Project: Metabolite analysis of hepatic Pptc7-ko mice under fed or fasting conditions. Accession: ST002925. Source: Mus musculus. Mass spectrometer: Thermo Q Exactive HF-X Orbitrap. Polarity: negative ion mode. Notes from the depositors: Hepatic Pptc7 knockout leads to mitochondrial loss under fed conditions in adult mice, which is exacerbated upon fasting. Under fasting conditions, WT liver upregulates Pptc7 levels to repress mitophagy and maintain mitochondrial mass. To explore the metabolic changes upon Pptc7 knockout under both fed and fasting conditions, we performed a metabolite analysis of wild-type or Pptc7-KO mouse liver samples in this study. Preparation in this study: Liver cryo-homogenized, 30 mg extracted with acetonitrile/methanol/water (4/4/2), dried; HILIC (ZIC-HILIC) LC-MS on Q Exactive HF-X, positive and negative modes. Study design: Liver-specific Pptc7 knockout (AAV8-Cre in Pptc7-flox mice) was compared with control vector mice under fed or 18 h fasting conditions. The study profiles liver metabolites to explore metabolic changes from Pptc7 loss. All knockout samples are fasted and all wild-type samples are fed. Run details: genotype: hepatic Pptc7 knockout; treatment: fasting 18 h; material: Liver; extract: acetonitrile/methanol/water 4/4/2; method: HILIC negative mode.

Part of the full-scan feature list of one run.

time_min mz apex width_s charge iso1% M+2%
10.04 375.950 3.3e6 3 1 14 14
10.04 303.032 2.5e6 4 1 12 -
10.04 241.011 2.2e6 3 1 6 -
10.04 151.012 2.0e6 4 - - -
10.04 366.079 1.6e6 4 1 13 -
10.04 453.927 1.2e6 2 - - -
10.04 135.944 8.7e5 5 - - -
10.04 155.045 6.6e5 11 - - -
10.05 297.972 3.5e6 5 - - -
10.05 445.602 1.9e6 3 2 34 -
10.05 193.035 7.7e5 4 - - -
10.06 419.957 6.8e5 6 - - -
10.07 206.010 5.3e6 9 - - -
10.07 230.103 2.1e6 4 - - -
10.07 305.081 2.1e6 4 - - -
10.07 320.065 8.3e5 5 - - -
10.07 343.081 6.6e5 4 - - -
10.08 181.028 1.9e6 3 - - -
10.09 111.946 2.0e6 2 - - -
10.09 812.586 6.7e5 4 1 50 -
10.10 187.002 1.3e6 7 - - -
10.10 521.033 1.2e6 5 - - -
10.10 281.996 1.0e6 9 - - -
10.10 223.932 9.9e5 6 - - -
10.10 286.978 9.5e5 7 - - -
10.10 811.588 6.3e5 5 - - -
10.10 124.717 6.2e5 4 - - -
10.10 81.961 6.1e5 5 - - -
10.11 80.964 1.4e6 7 - - -
10.11 999.109 1.3e6 4 - - -
10.11 125.976 7.1e5 6 - - -
10.12 150.022 5.1e6 6 - - -
10.12 81.952 4.7e6 6 - - -
10.12 123.668 3.0e6 3 - - -
10.12 106.980 2.9e6 6 - - -
10.12 124.417 2.7e6 3 - - -
10.12 374.036 2.1e6 3 - - -
10.12 248.767 2.0e6 3 - - -
10.12 124.345 1.8e6 3 - - -
10.12 123.595 1.4e6 4 - - -
10.12 249.273 1.4e6 3 - - -
10.12 455.145 1.4e6 4 - - -
10.12 123.371 1.3e6 4 - - -
10.12 123.303 1.3e6 3 - - -
10.12 273.000 1.2e6 7 - - -
10.12 250.019 1.0e6 6 - - -
10.12 122.996 9.4e5 6 - - -
10.12 124.647 9.3e5 7 - - -
10.12 128.006 7.7e5 6 - - -
10.12 80.956 7.1e5 6 - - -
10.12 874.594 5.5e5 4 - - -
10.13 125.910 1.3e6 3 - - -
10.13 124.716 7.7e5 3 - - -
10.14 473.101 1.5e6 3 - - -
10.14 702.166 6.8e5 4 - - -
10.15 433.113 7.0e5 4 - - -
10.15 411.075 4.1e6 3 1 13 6
10.15 124.098 2.1e6 4 - - -
10.15 165.040 2.0e6 12 - - -
10.15 119.975 1.9e6 8 - - -
10.15 661.103 1.3e6 2 - - -
10.15 231.992 1.1e6 7 - - -
10.15 308.098 8.2e5 5 - - -
10.15 314.099 5.7e5 3 - - -
10.15 155.045 5.6e5 3 - - -
10.16 124.095 3.3e6 2 - - -
10.16 131.034 2.8e6 6 - - -
10.16 431.586 1.3e6 3 - - -
10.16 614.191 7.9e5 3 - - -
10.16 158.118 6.7e5 5 - - -
10.16 253.056 5.6e5 9 - - -
10.17 103.003 1.4e6 11 - - -
10.17 285.747 8.9e5 4 - - -
10.17 262.129 8.2e5 3 - - -
10.17 222.007 5.9e5 3 - - -
10.18 158.938 3.0e6 12 - - -
10.18 136.891 2.8e6 5 - - -
10.18 161.913 2.2e6 4 - - -
10.18 133.013 1.9e6 5 - - -
10.18 433.056 1.7e6 5 1 13 8
10.18 191.019 1.4e6 6 - - -
10.18 135.894 1.0e6 4 - - -
10.18 135.944 7.7e5 7 - - -
10.18 264.040 6.6e5 5 - - -
10.18 364.082 6.5e5 3 - - -
10.18 72.992 6.3e5 26 - - -
10.18 202.108 5.6e5 4 - - -
10.19 103.039 1.4e6 12 - - -
10.19 305.045 6.8e5 5 - - -
10.20 254.015 2.9e6 20 1 7 -
10.20 168.013 1.9e6 5 - - -
10.20 365.135 1.5e6 4 1 26 -
10.20 594.062 1.1e6 4 1 19 -
10.20 508.128 9.8e5 6 - - -
10.20 134.046 9.1e5 37 - - -
10.20 117.928 8.7e5 12 - - -
10.20 194.996 6.8e5 3 - - -
10.21 368.063 2.3e6 4 1 13 -
10.21 167.020 1.8e6 5 1 19 -
10.21 573.126 1.8e6 3 1 24 -
10.21 241.011 1.3e6 3 - - -
10.21 595.110 9.3e5 3 1 21 -
10.21 378.104 9.2e5 4 1 16 -
10.21 239.023 7.2e5 2 - - -
10.21 308.042 6.9e5 4 - - -
10.21 136.006 6.7e5 5 - - -
10.22 130.086 1.1e6 30 - - -
10.22 202.071 1.1e6 5 - - -
10.22 538.002 5.7e5 3 - - -
10.23 446.110 8.1e5 5 1 16 -
10.23 238.039 7.3e5 5 - - -
10.24 103.039 1.8e6 3 - - -
10.24 558.064 1.5e6 5 1 24 -
10.24 540.053 9.9e5 6 - - -
10.24 295.920 6.6e5 5 - - -
10.24 337.077 6.3e5 9 - - -
10.24 142.998 6.3e5 6 - - -
10.25 424.579 2.9e6 4 2 30 -
10.25 391.908 2.3e6 4 1 22 17
10.25 201.025 1.9e6 27 - - -
10.25 208.984 1.6e6 4 - - -
10.25 375.950 1.2e6 7 1 15 17
10.25 236.004 7.8e5 9 - - -
10.25 143.990 5.6e5 23 - - -
10.25 373.897 5.5e5 4 - - -
10.26 128.034 2.4e6 24 - - -
10.26 167.931 8.4e5 3 - - -
10.27 314.930 1.7e6 5 - - -
10.27 280.028 8.2e5 3 - - -
10.27 212.053 7.2e5 4 - - -
10.27 142.998 6.9e5 4 - - -
10.28 193.035 3.5e6 8 1 6 -
10.28 103.039 1.7e6 11 - - -
10.28 306.076 1.2e6 5 1 15 -
10.28 136.990 1.1e6 12 - - -
10.28 370.069 8.0e5 4 - - -
10.30 168.980 9.7e5 3 - - -
10.30 99.044 3.9e6 6 1 5 -
10.30 245.114 1.7e6 4 1 11 -
10.30 116.024 1.4e6 25 - - -
10.30 232.082 1.2e6 3 - - -
10.30 135.970 1.1e6 30 - - -
10.30 260.970 1.0e6 4 - - -
10.30 287.125 8.7e5 3 - - -
10.30 356.059 6.2e5 4 - - -
10.30 196.902 6.0e5 7 - - -
10.30 199.097 5.7e5 6 - - -
10.31 376.136 3.4e6 4 1 14 -
10.31 133.013 2.4e6 5 1 6 -
10.31 87.044 2.2e6 4 1 3 -
10.31 686.099 2.2e6 3 1 29 -
10.31 331.555 2.2e6 3 2 24 -
10.31 265.083 2.0e6 3 1 14 -
10.31 173.092 1.5e6 5 1 8 -
10.31 71.013 1.3e6 4 - - -
10.31 214.964 1.2e6 3 - - -
10.31 192.911 6.2e5 5 - - -
10.32 417.571 5.2e6 4 2 29 -
10.32 272.883 2.5e6 15 - - -
10.32 195.905 1.8e6 5 - - -
10.32 267.072 1.5e6 4 1 8 -
10.32 181.011 1.2e6 5 - - -
10.32 127.050 7.6e5 5 - - -
10.32 216.087 7.4e5 4 - - -
10.33 74.024 3.0e6 5 - - -
10.33 136.006 2.0e6 5 - - -
10.33 200.053 9.6e5 5 - - -
10.33 217.979 6.3e5 4 - - -
10.33 244.007 6.2e5 5 - - -
10.34 292.016 9.5e5 6 - - -
10.37 157.013 5.9e5 6 - - -
10.38 142.998 5.7e5 4 - - -
10.39 170.043 1.9e6 5 1 5 -
10.39 184.028 1.1e6 5 - - -
10.39 262.005 8.4e5 5 - - -
10.39 145.050 6.0e5 8 - - -
10.40 167.931 9.2e5 6 - - -
10.40 351.057 1.4e6 4 1 13 -
10.40 280.028 8.6e5 7 - - -
10.40 413.080 7.0e5 5 - - -
10.42 208.934 4.5e6 16 - - -
10.42 391.908 4.0e6 6 1 21 13
10.42 310.902 3.7e6 7 - - -
10.42 292.891 3.0e6 7 - - -
10.42 370.868 2.2e6 7 1 23 16
10.42 314.930 2.2e6 7 - - -
10.42 210.931 1.8e6 15 - - -
10.42 404.104 1.8e6 8 1 14 -
10.42 236.953 1.7e6 18 - - -
10.42 336.898 1.6e6 17 - - -
10.42 292.946 1.6e6 15 - - -
10.42 286.912 1.5e6 7 - - -
10.42 315.927 1.5e6 7 - - -
10.42 233.924 1.5e6 15 1 12 -
10.42 234.921 1.2e6 14 - - -
10.42 469.885 8.6e5 6 1 26 20
10.42 311.901 7.7e5 6 - - -
10.42 373.897 7.7e5 6 1 29 -
10.42 288.909 7.6e5 7 - - -
10.42 295.920 7.4e5 8 - - -
10.42 293.891 6.7e5 7 - - -
10.42 430.835 5.9e5 6 1 32 18
10.42 142.998 5.5e5 6 - - -
10.43 237.950 1.3e6 17 - - -
10.43 218.011 5.5e5 5 - - -
10.44 191.067 8.1e5 3 - - -
10.44 255.109 6.4e5 8 - - -
10.44 320.092 4.0e6 5 1 12 4
10.44 304.027 1.4e6 6 - - -
10.44 91.029 1.1e6 25 - - -
10.44 410.563 9.0e5 4 2 32 -
10.44 347.103 8.4e5 5 1 13 -
10.46 270.065 1.1e6 5 - - -
10.46 226.049 6.6e5 4 - - -
10.47 212.065 3.2e6 5 - - -
10.47 283.113 2.1e6 4 1 9 -
10.47 154.965 1.7e6 3 - - -
10.47 123.901 7.6e5 23 - - -
10.48 246.098 4.5e6 3 1 10 -
10.48 112.051 4.0e6 9 - - -
10.48 287.050 7.3e5 3 - - -
10.48 248.973 5.9e5 32 - - -
10.49 295.096 2.2e6 4 - - -
10.49 114.091 1.0e6 4 - - -
10.49 135.894 6.1e5 11 - - -
10.50 158.081 5.5e6 4 1 7 -
10.50 265.067 4.9e6 3 1 7 -
10.50 207.014 4.2e6 5 1 6 -
10.50 142.050 4.1e6 4 - - -
10.50 79.956 2.4e6 2 - - -
10.50 280.049 2.2e6 4 - - -
10.50 224.053 2.1e6 4 - - -
10.50 140.071 2.1e6 4 1 8 -
10.50 152.985 1.6e6 4 - - -
10.50 263.070 1.1e6 5 - - -
10.50 184.061 1.0e6 3 - - -
10.50 154.876 8.6e5 5 - - -
10.50 228.996 7.3e5 4 - - -
10.50 152.001 7.2e5 5 - - -
10.50 140.907 6.4e5 5 - - -
10.51 165.018 1.1e6 3 - - -
10.52 391.136 1.2e6 2 - - -
10.52 114.055 2.5e6 18 - - -
10.52 187.425 1.6e6 2 - - -
10.52 188.690 1.5e6 2 - - -
10.52 285.987 1.2e6 4 - - -
10.52 98.060 7.2e5 7 - - -
10.52 156.963 5.5e5 2 - - -
10.53 210.038 4.0e6 4 1 10 -
10.53 344.010 7.2e5 4 - - -
10.53 187.288 6.4e5 4 - - -
10.53 439.998 5.5e5 4 - - -
10.54 399.101 2.8e6 3 1 16 -
10.54 126.055 2.5e6 5 - - -
10.54 273.034 8.7e5 4 - - -
10.54 231.062 7.5e5 4 - - -
10.54 274.015 6.3e5 3 - - -
10.54 189.383 5.9e5 5 - - -
10.54 186.742 5.7e5 5 - - -
10.54 421.084 5.5e5 2 - - -
10.55 189.053 4.4e6 5 - - -
10.55 266.033 3.6e6 4 - - -
10.55 272.017 2.0e6 4 - - -
10.55 168.980 1.3e6 6 - - -
10.55 270.059 1.2e6 4 - - -
10.55 402.072 5.8e5 3 - - -
10.56 249.055 3.0e6 5 1 15 51
10.56 808.118 2.2e6 3 1 31 -
10.56 99.008 2.0e6 2 - - -
10.56 414.546 2.0e6 3 2 32 -
10.56 417.145 1.3e6 3 - - -
10.56 188.824 1.0e6 4 - - -
10.56 382.100 9.8e5 5 - - -
10.56 830.099 6.4e5 2 - - -
10.57 518.099 1.3e6 4 2 41 -
10.59 231.098 2.4e6 5 - - -
10.59 143.034 2.3e6 4 - - -
10.59 115.039 1.2e6 8 - - -
10.59 433.538 1.2e6 4 2 38 -
10.59 457.170 1.2e6 3 - - -
10.59 265.019 1.1e6 3 - - -
10.59 150.033 1.1e6 4 - - -
10.59 169.007 1.1e6 3 - - -
10.59 260.971 1.0e6 5 - - -
10.59 224.040 6.6e5 3 - - -
10.59 99.044 6.5e5 4 - - -
10.59 221.012 6.0e5 3 - - -
10.59 192.051 5.5e5 7 - - -
10.60 99.008 4.6e6 4 - - -
10.60 337.101 2.2e6 3 - - -
10.60 517.208 1.2e6 3 1 32 -
10.60 113.023 1.1e6 7 - - -
10.60 215.032 1.1e6 3 - - -
10.60 291.077 1.0e6 5 - - -
10.60 222.061 6.7e5 4 - - -
10.60 318.076 5.9e5 3 - - -
10.61 103.039 2.7e6 3 - - -
10.61 87.008 1.8e6 7 - - -
10.61 242.051 1.3e6 3 - - -
10.61 109.011 9.3e5 4 - - -
10.61 337.077 5.5e5 4 - - -
10.62 310.102 5.0e6 5 1 12 -
10.62 190.015 2.3e6 5 - - -
10.62 226.119 1.6e6 4 - - -
10.62 204.000 1.5e6 5 - - -
10.62 119.975 1.5e6 5 - - -
10.62 288.442 8.7e5 3 - - -
10.63 270.109 5.0e6 4 1 11 -
10.63 281.977 4.3e6 5 - - -
10.63 560.081 4.2e6 4 1 14 -
10.63 481.050 2.5e6 3 1 16 -
10.63 287.803 2.3e6 3 - - -
10.63 577.247 2.0e6 3 1 17 -
10.63 244.130 1.8e6 4 1 9 -
10.63 348.087 1.6e6 4 - - -
10.63 580.046 1.4e6 4 1 18 -
10.63 288.432 1.3e6 3 - - -
10.63 213.007 1.2e6 3 - - -
10.63 207.937 1.1e6 4 - - -
10.63 305.044 9.3e5 6 - - -
10.63 321.049 9.1e5 4 - - -
10.63 358.096 6.7e5 3 - - -
10.63 283.974 6.0e5 3 - - -
10.64 84.950 4.0e6 7 - - -
10.64 85.028 3.8e6 3 1 5 -
10.64 91.029 9.2e5 10 - - -
10.64 137.986 8.1e5 6 - - -
10.64 153.981 6.1e5 4 - - -
10.64 207.014 4.2e6 4 - - -
10.64 251.003 3.1e6 3 - - -
10.64 388.045 3.1e6 3 1 20 -
10.64 392.565 2.5e6 3 - - -
10.64 195.905 1.7e6 3 - - -
10.64 75.008 1.7e6 4 - - -
10.64 116.034 1.4e6 5 - - -
10.64 191.019 1.3e6 7 - - -
10.64 425.568 1.3e6 3 - - -
10.64 111.008 1.1e6 4 - - -
10.64 328.981 1.1e6 3 - - -
10.64 272.883 9.9e5 3 - - -
10.64 165.040 9.3e5 3 - - -
10.64 250.007 8.5e5 2 - - -
10.64 204.998 7.9e5 4 - - -
10.64 636.042 5.8e5 2 - - -
10.65 389.516 3.6e6 2 2 30 -
10.65 166.017 2.4e6 6 - - -
10.65 563.068 1.5e6 3 - - -
10.65 336.898 1.4e6 4 - - -
10.65 202.977 1.3e6 3 - - -
10.65 292.945 1.3e6 4 - - -
10.65 163.024 1.3e6 6 - - -
10.65 233.924 1.1e6 4 - - -
10.65 494.047 1.0e6 3 - - -
10.65 762.029 9.7e5 2 - - -
10.65 595.204 9.2e5 3 - - -
10.65 310.901 9.0e5 3 - - -
10.65 111.019 8.8e5 4 - - -
10.65 292.891 8.1e5 3 - - -
10.65 234.921 6.8e5 4 - - -
10.65 125.000 6.4e5 3 - - -
10.65 276.931 6.3e5 4 - - -
10.66 127.050 4.0e6 2 - - -
10.66 138.970 2.3e6 5 - - -
10.66 350.527 2.0e6 3 2 28 -
10.66 205.071 1.8e6 4 - - -
10.66 177.040 1.1e6 4 - - -
10.66 378.086 7.9e5 3 - - -
10.66 557.080 6.0e5 5 - - -
10.67 406.001 3.0e6 4 1 24 -
10.67 136.990 3.0e6 6 - - -
10.67 443.126 5.8e5 3 - - -
10.68 357.104 2.6e6 7 - - -
10.68 366.043 2.3e6 5 - - -
10.68 262.093 1.4e6 4 - - -
10.68 260.088 1.3e6 5 - - -
10.68 289.069 9.6e5 3 - - -
10.68 306.352 5.8e5 5 - - -
10.69 305.728 5.2e6 4 1 10 -
10.69 228.099 2.9e6 5 1 14 -
10.69 468.129 2.2e6 4 - - -
10.69 304.771 1.5e6 3 - - -
10.69 306.431 1.4e6 4 - - -
10.69 101.071 1.3e6 2 - - -
10.69 177.033 1.3e6 5 - - -
10.69 286.093 7.0e5 4 - - -
10.69 76.521 6.9e5 3 - - -
10.69 448.113 6.7e5 4 - - -
10.69 109.040 6.6e5 5 - - -
10.69 184.108 6.5e5 4 - - -
10.70 254.078 4.5e6 5 1 11 -
10.70 218.066 4.4e6 4 1 13 -
10.70 635.142 2.7e6 5 1 29 -
10.70 71.013 2.4e6 5 - - -
10.70 112.039 2.3e6 4 - - -
10.70 143.045 2.3e6 5 - - -
10.70 160.006 2.0e6 5 - - -
10.70 344.032 1.5e6 5 - - -
10.70 305.795 1.4e6 5 - - -
10.70 410.050 8.7e5 5 - - -
10.70 242.078 7.2e5 4 - - -
